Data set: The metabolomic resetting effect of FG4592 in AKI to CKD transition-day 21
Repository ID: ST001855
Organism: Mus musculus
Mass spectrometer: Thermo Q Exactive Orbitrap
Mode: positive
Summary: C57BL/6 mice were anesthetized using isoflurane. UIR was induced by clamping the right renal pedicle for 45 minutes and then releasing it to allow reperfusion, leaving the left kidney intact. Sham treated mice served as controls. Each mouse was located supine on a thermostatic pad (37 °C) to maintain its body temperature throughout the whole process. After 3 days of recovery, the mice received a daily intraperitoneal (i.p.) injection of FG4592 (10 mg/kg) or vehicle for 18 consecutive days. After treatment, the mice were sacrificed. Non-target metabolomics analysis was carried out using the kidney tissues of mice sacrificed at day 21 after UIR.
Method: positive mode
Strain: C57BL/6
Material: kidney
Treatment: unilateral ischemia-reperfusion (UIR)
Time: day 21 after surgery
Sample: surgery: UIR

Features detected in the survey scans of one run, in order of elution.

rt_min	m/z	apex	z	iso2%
1.49	193.1	2.5e6	-	-
1.49	391.2	2.2e6	-	-
1.49	310.1	2.1e6	-	-
1.49	326.0	2.1e6	-	-
1.49	205.1	1.9e6	-	-
1.49	191.1	1.3e6	-	-
1.49	163.1	9.7e5	-	-
1.49	575.1	8.4e5	-	-
1.49	284.0	7.0e5	-	-
1.49	167.1	4.3e5	-	-
1.49	340.0	3.9e5	-	-
1.51	261.0	3.1e6	-	-
1.51	190.1	2.2e6	1	-
1.51	323.1	1.8e6	-	-
1.51	170.0	1.7e6	-	-
1.51	166.1	1.5e6	-	-
1.51	172.1	1.4e6	-	-
1.51	171.1	1.3e6	-	-
1.51	117.0	1.1e6	-	-
1.51	124.0	1.0e6	-	-
1.51	85.0	7.0e5	-	-
1.51	163.1	6.7e5	-	-
1.51	162.1	6.1e5	-	-
1.51	291.1	5.2e5	-	-
1.51	156.1	5.0e5	-	-
1.51	98.1	3.8e5	-	-
1.51	125.1	3.6e5	-	-
1.51	181.1	3.4e5	-	-
1.51	97.0	3.0e5	-	-
1.51	112.0	3.0e5	-	-
1.53	237.2	2.8e6	-	-
1.53	137.0	2.2e6	-	-
1.53	184.1	2.1e6	-	-
1.53	255.1	2.0e6	-	-
1.53	258.1	1.7e6	-	-
1.53	240.1	1.6e6	-	-
1.53	160.1	1.6e6	-	-
1.53	326.1	1.4e6	-	-
1.53	342.1	1.4e6	-	-
1.53	129.1	1.2e6	-	-
1.53	276.2	1.0e6	-	-
1.53	308.1	8.2e5	-	-
1.53	298.1	7.8e5	-	-
1.53	247.1	7.5e5	-	-
1.53	221.2	6.4e5	-	-
1.53	153.0	6.2e5	-	-
1.53	267.1	5.6e5	-	-
1.53	111.1	5.4e5	-	-
1.53	193.0	4.7e5	-	-
1.53	173.0	3.2e5	-	-
1.53	270.1	2.4e5	-	-
1.55	146.1	3.3e6	-	-
1.55	284.1	2.8e6	-	-
1.55	264.1	2.2e6	-	-
1.55	266.1	1.9e6	1	-
1.55	143.0	1.6e6	-	-
1.55	134.1	1.2e6	-	-
1.55	186.1	1.1e6	-	-
1.55	302.1	1.0e6	-	-
1.55	370.1	1.0e6	-	-
1.55	290.1	8.0e5	-	-
1.55	391.3	7.1e5	-	-
1.55	293.1	5.9e5	-	-
1.55	168.0	5.2e5	-	-
1.55	137.1	4.7e5	-	-
1.55	338.1	4.7e5	-	-
1.55	248.1	4.1e5	-	-
1.55	562.2	3.5e5	-	-
1.55	169.1	2.6e5	-	-
1.55	103.1	2.2e5	-	-
1.55	141.0	1.9e5	-	-
1.58	252.1	2.6e6	-	-
1.58	311.1	2.5e6	-	-
1.58	189.1	2.4e6	-	-
1.58	219.2	1.6e6	-	-
1.58	147.1	1.1e6	-	-
1.58	136.0	1.0e6	-	-
1.58	191.1	9.9e5	-	-
1.58	218.0	9.6e5	-	-
1.58	332.1	6.8e5	-	-
1.58	234.0	6.6e5	-	-
1.58	154.0	6.0e5	-	-
1.58	291.2	5.1e5	-	-
1.58	142.1	4.8e5	-	-
1.58	372.1	2.7e5	-	-
1.60	159.1	2.8e6	-	-
1.60	114.1	2.7e6	1	-
1.60	150.0	1.8e6	-	-
1.60	101.1	1.4e6	-	-
1.60	158.1	1.3e6	-	-
1.60	254.1	1.1e6	-	-
1.60	113.1	9.6e5	-	-
1.60	170.0	9.4e5	-	-
1.60	262.1	8.6e5	-	-
1.60	175.1	6.2e5	-	-
1.60	107.1	5.6e5	-	-
1.60	157.1	5.3e5	-	-
1.60	111.1	5.0e5	-	-
1.60	125.1	4.5e5	-	-
1.60	153.1	3.9e5	-	-
1.60	87.1	2.6e5	-	-
1.60	306.1	2.0e5	-	-
1.62	394.2	2.4e6	-	-
1.62	427.1	2.2e6	-	-
1.62	276.1	2.1e6	-	-
1.62	116.1	2.1e6	-	-
1.62	246.1	1.7e6	-	-
1.62	233.2	1.7e6	-	-
1.62	218.1	1.4e6	-	-
1.62	214.1	1.3e6	-	-
1.62	274.1	1.1e6	-	-
1.62	199.1	1.1e6	-	-
1.62	115.0	9.9e5	-	-
1.62	147.0	6.9e5	-	-
1.62	98.1	5.5e5	-	-
1.62	275.1	4.6e5	-	-
1.62	155.1	3.7e5	-	-
1.62	348.1	2.0e5	-	-
1.64	428.2	2.6e6	-	-
1.64	174.1	2.2e6	-	-
1.64	433.1	1.7e6	-	-
1.64	106.0	1.5e6	-	-
1.64	214.1	1.3e6	-	-
1.64	222.1	1.2e6	-	-
1.64	415.0	9.5e5	-	-
1.64	161.1	8.0e5	-	-
1.64	224.0	6.7e5	-	-
1.64	546.2	5.8e5	-	-
1.64	247.1	5.4e5	-	-
1.64	224.1	5.1e5	-	-
1.64	129.1	5.0e5	-	-
1.64	110.1	4.3e5	-	-
1.67	307.2	3.2e6	-	-
1.67	126.0	2.6e6	-	-
1.67	137.0	2.4e6	-	-
1.67	215.1	1.8e6	1	-
1.67	186.1	1.7e6	-	-
1.67	202.1	1.6e6	-	-
1.67	324.1	1.4e6	1	-
1.67	321.2	1.2e6	-	-
1.67	114.1	7.1e5	-	-
1.67	187.1	6.4e5	-	-
1.67	274.1	4.6e5	-	-
1.67	367.1	3.6e5	-	-
1.69	205.1	2.2e6	-	-
1.69	90.1	9.3e5	-	-
1.69	306.1	6.8e5	-	-
1.69	199.2	6.0e5	-	-
1.69	112.0	4.8e5	-	-
1.69	171.1	4.5e5	-	-
1.69	223.1	4.5e5	-	-
1.69	317.1	3.1e5	-	-
1.69	178.1	2.3e5	-	-
1.69	183.1	2.0e5	-	-
1.71	189.1	2.9e6	-	-
1.71	289.2	2.3e6	-	-
1.71	263.2	2.2e6	-	-
1.71	114.1	2.0e6	1	-
1.71	277.2	1.7e6	-	-
1.71	88.0	1.5e6	-	-
1.71	186.1	1.4e6	-	-
1.71	126.0	1.1e6	-	-
1.71	324.1	8.4e5	1	-
1.71	127.1	8.1e5	-	-
1.71	224.1	7.9e5	1	-
1.71	283.2	7.6e5	-	-
1.71	298.2	6.4e5	-	-
1.71	301.1	5.7e5	1	-
1.71	88.0	4.7e5	-	-
1.71	286.1	4.2e5	-	-
1.71	137.1	3.1e5	-	-
1.71	167.1	2.3e5	-	-
1.71	211.1	2.3e5	-	-
1.71	261.2	2.0e5	-	-
1.71	122.1	1.8e5	-	-
1.74	127.0	3.3e6	1	-
1.74	204.1	2.5e6	-	-
1.74	137.0	2.4e6	-	-
1.74	229.1	2.1e6	-	-
1.74	190.1	1.5e6	1	-
1.74	141.1	1.3e6	-	-
1.74	198.1	9.6e5	-	-
1.74	244.1	7.5e5	-	-
1.74	457.2	7.0e5	-	-
1.74	112.1	4.8e5	-	-
1.74	219.1	4.3e5	-	-
1.74	216.1	3.9e5	-	-
1.74	245.2	3.7e5	-	-
1.74	268.1	3.2e5	-	-
1.74	194.1	2.1e5	-	-
1.76	176.1	2.5e6	1	-
1.76	237.2	1.7e6	-	-
1.76	359.1	9.9e5	-	-
1.76	174.1	8.7e5	-	-
1.76	220.1	8.0e5	-	-
1.76	292.1	7.4e5	-	-
1.76	287.1	2.1e5	-	-
1.78	173.1	2.6e6	-	-
1.78	292.1	1.8e6	-	-
1.78	176.0	1.2e6	-	-
1.78	164.0	1.1e6	-	-
1.78	130.1	1.0e6	-	-
1.78	119.0	9.2e5	-	-
1.78	279.1	8.9e5	-	-
1.78	206.1	8.9e5	-	-
1.78	198.1	7.6e5	-	-
1.78	132.1	7.6e5	-	-
1.78	114.1	6.7e5	-	-
1.78	212.1	4.9e5	-	-
1.78	234.1	4.8e5	-	-
1.78	195.1	4.4e5	-	-
1.78	99.5	2.1e5	-	-
1.78	299.1	2.0e5	-	-
1.81	259.1	3.7e6	1	-
1.81	174.1	2.9e6	-	-
1.81	137.0	2.7e6	-	-
1.81	160.1	1.8e6	-	-
1.81	128.1	1.7e6	1	-
1.81	120.1	1.5e6	-	-
1.81	164.0	1.2e6	-	-
1.81	207.1	7.8e5	-	-
1.81	174.1	7.3e5	-	-
1.81	228.1	6.7e5	-	-
1.81	200.1	6.3e5	-	-
1.81	262.1	6.2e5	-	-
1.81	223.0	5.9e5	-	-
1.81	151.1	5.9e5	-	-
1.81	320.1	5.5e5	-	-
1.81	152.1	5.4e5	-	-
1.81	111.1	4.8e5	-	-
1.81	219.1	4.5e5	-	-
1.81	187.0	4.4e5	-	-
1.81	303.2	3.8e5	-	-
1.81	212.1	3.7e5	-	-
1.81	95.1	3.1e5	-	-
1.81	156.1	3.1e5	-	-
1.81	125.1	2.8e5	-	-
1.81	156.0	2.7e5	-	-
1.81	337.2	2.7e5	-	-
1.81	168.1	2.6e5	-	-
1.81	139.1	2.3e5	-	-
1.81	200.1	2.2e5	-	-
1.83	173.1	2.8e6	-	-
1.83	249.1	2.7e6	1	-
1.83	148.1	1.7e6	-	-
1.83	155.1	8.5e5	-	-
1.83	140.1	4.9e5	-	-
1.83	291.0	4.0e5	-	-
1.83	307.1	2.5e5	-	-
1.83	96.0	2.3e5	-	-
1.85	102.1	2.2e6	1	-
1.85	129.1	4.5e5	-	-
1.85	237.2	4.0e5	-	-
1.88	145.0	3.1e6	-	-
1.88	137.0	2.5e6	-	-
1.88	324.2	1.4e6	1	-
1.88	120.1	1.3e6	-	-
1.88	160.0	8.1e5	-	-
1.88	391.3	7.5e5	-	-
1.88	140.1	7.2e5	-	-
1.88	193.9	3.2e5	-	-
1.88	115.1	2.7e5	-	-
1.88	211.9	2.6e5	-	-
1.88	179.1	2.1e5	-	-
1.90	140.1	8.0e5	-	-
1.90	172.1	6.0e5	-	-
1.90	177.0	5.4e5	-	-
1.90	162.1	5.2e5	-	-
1.90	428.0	4.6e5	-	-
1.90	122.1	2.1e5	-	-
1.92	161.1	6.8e5	-	-
1.92	114.1	6.4e5	-	-
1.92	200.1	5.1e5	-	-
1.92	107.1	5.0e5	-	-
1.92	167.0	3.2e5	-	-
1.92	222.1	1.8e5	-	-
1.95	172.1	3.6e6	1	-
1.95	172.1	2.8e6	1	-
1.95	132.1	2.7e6	1	-
1.95	128.1	2.3e6	1	-
1.95	150.0	2.1e6	1	-
1.95	190.1	2.0e6	-	-
1.95	194.0	1.0e6	-	-
1.95	120.1	8.0e5	-	-
1.95	201.1	6.6e5	-	-
1.95	194.1	4.7e5	-	-
1.95	111.1	4.5e5	-	-
1.95	230.1	3.9e5	-	-
1.95	167.1	3.6e5	-	-
1.95	137.1	3.6e5	-	-
1.95	201.0	3.4e5	-	-
1.95	351.2	3.1e5	-	-
1.95	211.1	2.8e5	-	-
1.95	242.6	2.6e5	-	-
1.95	127.1	1.8e5	-	-
1.97	205.1	2.4e6	-	-
1.97	283.1	2.0e6	-	-
1.97	174.1	1.8e6	-	-
1.97	190.1	1.4e6	-	-
1.97	233.1	1.2e6	1	-
1.97	169.1	1.0e6	-	-
1.97	154.1	9.1e5	-	-
1.97	112.1	8.9e5	-	-
1.97	158.0	6.4e5	-	-
1.97	210.1	5.9e5	-	-
1.97	231.2	5.3e5	-	-
1.97	252.1	4.7e5	-	-
1.97	199.1	3.6e5	-	-
1.97	234.0	2.6e5	-	-
1.97	180.1	2.1e5	-	-
1.97	334.1	1.8e5	-	-
1.97	178.1	1.7e5	-	-
2.00	148.1	2.6e6	1	-
2.00	141.1	1.1e6	-	-
2.00	244.1	8.6e5	1	-
2.00	180.1	6.2e5	-	-
2.00	238.1	3.4e5	-	-
2.00	157.1	2.8e5	-	-
2.00	179.1	2.3e5	-	-
2.02	145.0	3.4e6	-	-
2.02	396.2	3.4e6	-	-
2.02	116.1	3.1e6	-	-
2.02	431.1	2.6e6	-	-
2.02	114.1	1.6e6	-	-
2.02	431.0	1.6e6	-	-
2.02	349.1	1.2e6	-	-
2.02	341.1	6.1e5	-	-
2.02	99.1	4.7e5	-	-
2.02	185.1	3.7e5	-	-
2.02	98.1	3.1e5	-	-
2.05	173.1	2.9e6	-	-
2.05	219.1	2.6e6	-	-
2.05	189.1	2.1e6	-	-
2.05	161.1	2.0e6	-	-
2.05	191.1	1.1e6	1	-
2.05	222.0	8.9e5	-	-
2.05	224.1	8.6e5	-	-
2.05	163.1	7.2e5	-	-
2.05	111.1	6.2e5	-	-
2.05	84.1	3.9e5	-	-
2.05	193.1	3.9e5	-	-
2.05	114.0	3.8e5	-	-
2.05	201.1	3.7e5	-	-
2.07	247.1	3.7e6	-	-
2.07	182.1	3.1e6	-	-
2.07	190.1	3.1e6	-	-
2.07	102.1	3.0e6	-	-
2.07	385.1	2.9e6	-	-
2.07	247.1	2.7e6	-	-
2.07	263.1	2.3e6	-	-
2.07	144.1	2.1e6	-	-
2.07	228.1	2.1e6	1	25
2.07	276.1	2.1e6	-	-
2.07	151.1	2.1e6	1	18
2.07	123.1	2.1e6	-	-
2.07	154.0	2.0e6	-	-
2.07	226.1	1.9e6	1	24
2.07	128.1	1.7e6	-	-
2.07	245.1	1.7e6	-	-
2.07	256.1	1.6e6	-	-
2.07	218.1	1.5e6	-	-
2.07	231.1	1.5e6	-	-
2.07	313.0	1.5e6	-	-
2.07	214.1	1.4e6	-	-
2.07	343.2	1.2e6	-	-
2.07	100.0	1.2e6	-	-
2.07	231.1	1.1e6	-	-
2.07	143.1	1.1e6	-	-
2.07	151.1	1.0e6	-	-
2.07	364.1	9.9e5	-	-
2.07	112.1	9.6e5	-	-
2.07	212.1	9.5e5	-	-
2.07	157.1	9.4e5	-	-
2.07	271.1	9.2e5	-	-
2.07	255.1	8.6e5	-	-
2.07	239.1	7.8e5	-	-
2.07	105.0	7.3e5	-	-
2.07	275.1	7.0e5	-	-
2.07	228.2	6.7e5	-	-
2.07	128.1	6.6e5	-	-
2.07	157.1	5.3e5	-	-
2.07	159.1	5.0e5	-	-
2.07	321.1	4.2e5	-	-
2.07	234.1	3.8e5	-	-
2.07	141.1	3.2e5	-	-
2.07	234.1	2.8e5	-	-
2.07	349.2	2.7e5	-	-
2.07	195.1	2.5e5	-	-
2.07	245.2	2.1e5	-	-
2.08	229.2	3.7e6	1	11
2.08	294.1	3.2e6	-	-
2.08	250.1	2.9e6	-	-
2.08	131.1	2.7e6	-	-
2.08	217.2	2.7e6	-	-
2.08	232.1	2.2e6	-	-
2.08	119.0	2.2e6	-	-
2.08	362.1	2.1e6	-	-
2.08	163.1	1.8e6	-	-
2.08	154.0	1.8e6	-	-
2.08	215.1	1.7e6	-	-
